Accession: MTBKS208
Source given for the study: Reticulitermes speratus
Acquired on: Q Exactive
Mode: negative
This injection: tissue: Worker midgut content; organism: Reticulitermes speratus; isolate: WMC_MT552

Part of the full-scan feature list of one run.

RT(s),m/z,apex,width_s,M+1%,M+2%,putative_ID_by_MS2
2038,908.4455,6.5e4,14,71,-,
2038,814.4556,6.3e4,9,-,-,
2038,874.5009,5.9e4,7,-,-,
2040,580.4936,1.4e5,11,45,-,
2040,766.5336,5.0e4,24,-,-,
2042,887.5628,6.5e4,13,37,-,
2044,687.5442,9.2e4,51,45,-,
2048,239.9490,7.0e4,17,-,-,
2048,348.8592,6.4e4,10,-,-,
2048,225.8968,5.3e4,12,-,-,
2056,669.5336,2.2e5,32,40,-,
2056,770.5785,4.4e4,10,51,-,
2061,847.5698,4.0e5,11,42,14,
2064,778.5605,1.1e5,12,46,17,
2067,728.5234,1.8e5,12,43,11,
2067,372.9012,4.3e4,57,-,-,
2069,612.5205,8.5e4,14,42,-,
2075,775.5963,3.2e5,15,45,7,
2077,411.3841,8.2e4,15,29,-,
2077,690.5073,5.8e4,13,-,-,
2081,804.5750,4.0e6,13,48,14,
2081,872.5624,4.2e5,13,54,14,
2081,863.5648,4.2e5,13,52,14,PI 36:1; C45H85O13P [M-H]-
2081,341.0487,3.7e5,3292,-,-,C10H17N2O7S2-
2081,888.5361,3.7e5,11,45,16,
2081,794.5464,1.7e5,13,33,36,
2081,956.5228,1.0e5,11,54,23,
2081,934.5324,9.6e4,15,56,-,
2081,581.3721,9.1e4,11,52,-,
2081,940.5493,6.2e4,15,59,-,
2081,972.4978,5.4e4,11,43,-,
2081,1002.5187,5.0e4,9,28,-,
2081,856.5392,4.3e4,11,66,-,
2084,787.5963,4.7e4,15,45,-,
2088,729.5267,4.3e4,15,-,-,
2090,766.5379,4.2e4,11,59,-,
2092,716.5230,3.8e5,11,38,-,
2092,748.5276,6.1e4,11,63,-,
2092,784.5102,4.9e4,9,46,-,
2094,612.5197,5.9e4,13,-,-,
2096,582.5094,3.0e5,11,42,-,
2096,874.6155,7.6e4,13,50,-,
2096,882.5547,7.1e4,20,66,-,
2096,998.5119,6.0e4,20,48,-,
2096,902.5213,5.0e4,13,73,-,
2098,830.5902,7.5e6,13,52,15,PC 36:2; C44H84NO8P [M+HCOO]-
2098,898.5774,7.3e5,18,45,18,
2098,914.5514,5.5e5,18,52,22,
2098,352.8532,3.3e5,9,-,-,
2098,820.5616,2.4e5,18,65,37,
2098,323.9966,2.2e5,13,9,-,
2098,518.2357,2.1e5,9,40,-,
2098,982.5389,1.4e5,20,-,-,
2098,960.5472,1.4e5,20,63,20,
2098,847.5796,1.2e5,18,57,-,
2098,366.9051,1.0e5,9,-,-,
2098,508.2068,9.8e4,9,-,-,
2098,966.5650,9.8e4,20,54,-,
2098,690.5070,9.6e4,11,40,-,
2098,436.8144,8.0e4,11,-,-,
2098,281.9498,7.3e4,11,-,-,
2098,384.0540,6.9e4,22,-,-,
2098,1021.5157,6.8e4,16,-,-,
2098,416.8459,6.7e4,14,-,-,
2098,1035.5687,6.6e4,9,84,-,
2098,770.5700,5.7e4,11,-,-,
2098,660.7083,5.3e4,13,-,-,
2098,1017.5238,4.8e4,9,-,-,
2098,1028.5347,4.7e4,18,79,-,
2098,1089.5021,4.6e4,13,-,-,
2098,469.7800,4.5e4,20,-,-,
2098,944.5696,4.4e4,16,64,-,
2101,976.5238,7.1e4,16,45,45,
2101,904.5233,5.5e4,20,49,-,
2101,975.5241,4.7e4,13,-,-,
2101,1044.5088,4.6e4,13,77,-,
2105,342.0516,5.6e4,196,-,-,
2107,788.5436,3.0e5,47,51,-,
2107,671.5489,2.8e5,29,49,12,
2107,724.5277,1.6e5,9,32,-,
2107,983.5427,8.1e4,22,-,-,
2107,750.5438,7.9e4,11,-,-,
2107,792.5750,6.7e4,16,31,-,
2107,854.5910,5.1e4,15,50,-,
2110,772.5496,4.6e4,20,46,-,
2112,852.4972,5.6e4,11,52,-,
2114,716.5226,3.5e6,13,46,12,
2114,784.5102,3.5e5,13,48,-,
2114,800.4838,2.4e5,13,43,-,
2114,846.4803,9.0e4,13,53,-,
2114,868.4718,7.9e4,13,48,-,
2118,726.5432,1.4e5,11,37,-,
2125,818.5906,4.1e5,17,53,12,
2125,856.6043,5.1e4,18,-,-,
2125,790.5501,4.4e4,33,-,-,
2125,249.0668,4.4e4,395,-,-,
2127,878.5121,1.5e5,15,-,-,
2127,956.4570,9.6e4,15,-,-,
2127,940.4829,8.3e4,18,-,-,
2127,876.5184,5.5e4,11,-,-,
